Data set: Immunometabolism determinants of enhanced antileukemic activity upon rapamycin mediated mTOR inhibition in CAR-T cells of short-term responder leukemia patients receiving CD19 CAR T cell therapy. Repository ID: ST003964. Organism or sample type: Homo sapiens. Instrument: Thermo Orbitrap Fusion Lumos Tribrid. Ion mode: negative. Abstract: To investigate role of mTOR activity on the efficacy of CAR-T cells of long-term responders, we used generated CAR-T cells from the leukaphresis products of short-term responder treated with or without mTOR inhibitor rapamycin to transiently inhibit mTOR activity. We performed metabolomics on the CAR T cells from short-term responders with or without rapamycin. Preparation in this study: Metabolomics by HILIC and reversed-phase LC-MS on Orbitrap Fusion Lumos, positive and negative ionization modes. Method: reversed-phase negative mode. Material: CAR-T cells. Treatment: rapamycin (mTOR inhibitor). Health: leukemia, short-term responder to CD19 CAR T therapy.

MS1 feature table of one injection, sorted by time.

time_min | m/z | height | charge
15.99 | 142.929 | 5.3e5 | -
15.99 | 118.927 | 3.9e5 | -
15.99 | 146.922 | 3.2e5 | -
15.99 | 525.037 | 3.0e5 | -
15.99 | 128.929 | 3.0e5 | -
15.99 | 136.892 | 2.6e5 | -
15.99 | 392.005 | 2.1e5 | -
16.00 | 337.029 | 5.2e5 | -
16.00 | 675.046 | 3.1e5 | -
16.00 | 102.932 | 2.9e5 | -
16.01 | 223.020 | 4.1e5 | -
16.01 | 191.014 | 3.3e5 | -
16.01 | 523.040 | 2.5e5 | -
16.01 | 525.056 | 2.4e5 | -
16.01 | 165.019 | 2.2e5 | -
16.02 | 133.924 | 5.7e5 | -
16.02 | 559.041 | 3.6e5 | -
16.02 | 159.007 | 3.5e5 | -
16.02 | 130.929 | 2.6e5 | -
16.02 | 423.027 | 2.5e5 | -
16.02 | 591.028 | 2.5e5 | -
16.02 | 439.380 | 2.5e5 | -
16.02 | 450.984 | 2.4e5 | -
16.02 | 635.016 | 2.3e5 | -
16.02 | 725.042 | 2.3e5 | -
16.02 | 427.040 | 2.2e5 | -
16.03 | 651.027 | 3.8e5 | -
16.03 | 495.046 | 2.3e5 | -
16.03 | 327.025 | 1.9e5 | -
16.03 | 521.044 | 2.5e5 | -
16.04 | 313.239 | 3.1e5 | -
16.04 | 306.983 | 3.1e5 | -
16.04 | 441.037 | 2.9e5 | -
16.04 | 317.023 | 2.6e5 | -
16.04 | 697.047 | 2.5e5 | -
16.06 | 209.004 | 6.8e5 | -
16.06 | 176.998 | 6.0e5 | -
16.06 | 577.032 | 5.9e5 | -
16.06 | 617.025 | 3.4e5 | -
16.06 | 307.019 | 3.0e5 | -
16.06 | 224.997 | 2.8e5 | -
16.06 | 341.022 | 2.7e5 | -
16.06 | 395.033 | 2.7e5 | -
16.06 | 361.029 | 2.3e5 | -
16.06 | 309.016 | 2.2e5 | -
16.06 | 185.003 | 2.2e5 | -
16.06 | 545.043 | 2.2e5 | -
16.06 | 575.035 | 2.0e5 | -
16.07 | 226.995 | 6.4e5 | -
16.07 | 733.029 | 2.7e5 | -
16.07 | 775.039 | 2.4e5 | -
16.08 | 212.998 | 3.3e5 | -
16.08 | 449.043 | 2.8e5 | -
16.08 | 320.980 | 2.2e5 | -
16.08 | 319.039 | 2.1e5 | -
16.09 | 257.004 | 3.5e5 | -
16.09 | 613.012 | 3.3e5 | -
16.09 | 609.038 | 3.2e5 | -
16.09 | 599.015 | 2.7e5 | -
16.09 | 605.026 | 2.5e5 | -
16.11 | 238.995 | 3.8e5 | -
16.11 | 285.016 | 3.0e5 | -
16.11 | 406.020 | 2.5e5 | -
16.11 | 571.041 | 2.4e5 | -
16.12 | 273.017 | 7.1e5 | -
16.12 | 761.023 | 2.0e5 | -
16.13 | 221.004 | 3.5e5 | -
16.13 | 162.982 | 2.2e5 | -
16.13 | 132.991 | 2.2e5 | -
16.13 | 575.053 | 1.9e5 | -
16.15 | 276.991 | 6.5e5 | -
16.15 | 504.993 | 2.3e5 | -
16.16 | 254.986 | 6.6e5 | -
16.16 | 218.988 | 4.5e5 | -
16.16 | 605.005 | 4.0e5 | -
16.16 | 186.999 | 4.0e5 | -
16.16 | 154.993 | 3.2e5 | -
16.16 | 178.993 | 2.9e5 | -
16.16 | 625.012 | 2.5e5 | -
16.16 | 589.012 | 2.4e5 | -
16.16 | 434.015 | 2.2e5 | -
16.16 | 531.047 | 2.1e5 | -
16.16 | 675.045 | 2.1e5 | -
16.16 | 275.012 | 2.1e5 | -
16.17 | 569.024 | 6.7e5 | -
16.17 | 152.997 | 4.7e5 | -
16.17 | 250.995 | 4.0e5 | -
16.17 | 173.003 | 3.7e5 | -
16.17 | 277.010 | 2.8e5 | -
16.17 | 116.996 | 2.6e5 | -
16.17 | 593.006 | 2.5e5 | -
16.17 | 537.038 | 2.3e5 | -
16.17 | 392.981 | 2.3e5 | -
16.17 | 309.016 | 2.1e5 | -
16.17 | 327.025 | 1.8e5 | -
16.18 | 197.003 | 3.1e5 | -
16.18 | 503.034 | 2.6e5 | -
16.18 | 496.987 | 2.3e5 | -
16.18 | 297.017 | 2.1e5 | -
16.19 | 667.022 | 2.6e5 | -
